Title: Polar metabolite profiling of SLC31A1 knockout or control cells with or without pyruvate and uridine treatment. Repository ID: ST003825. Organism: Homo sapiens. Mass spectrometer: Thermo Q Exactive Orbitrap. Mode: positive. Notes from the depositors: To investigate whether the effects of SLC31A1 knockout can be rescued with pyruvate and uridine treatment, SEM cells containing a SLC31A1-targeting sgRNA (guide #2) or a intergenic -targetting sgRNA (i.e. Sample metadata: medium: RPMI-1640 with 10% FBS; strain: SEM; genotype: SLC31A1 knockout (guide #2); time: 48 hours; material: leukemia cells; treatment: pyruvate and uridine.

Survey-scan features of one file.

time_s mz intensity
626 485.053 3.6e4
627 489.084 9.8e4
627 209.077 9.6e4
627 618.146 7.4e4
627 453.086 5.0e4
627 507.101 4.6e4
627 386.091 4.4e4
629 345.042 1.6e5
629 285.071 1.3e5
629 430.106 1.2e5
629 474.098 6.2e4
629 304.102 5.5e4
629 128.071 3.6e4
629 392.129 3.6e4
630 223.075 4.5e5
630 408.112 2.1e5
630 370.133 1.6e5
630 414.123 9.9e4
630 378.102 9.3e4
630 421.096 4.7e4
630 232.043 4.1e4
630 316.065 3.5e4
630 538.141 3.3e4
632 348.055 3.6e5
632 347.058 3.5e5
632 227.055 2.3e5
632 184.049 2.1e5
632 415.084 9.5e4
632 476.114 8.2e4
632 417.113 8.2e4
632 540.156 6.8e4
632 388.029 6.6e4
632 421.108 6.0e4
632 402.112 5.4e4
632 405.100 5.3e4
632 466.131 4.9e4
632 171.029 4.7e4
632 505.118 4.6e4
632 233.077 4.5e4
632 262.139 4.4e4
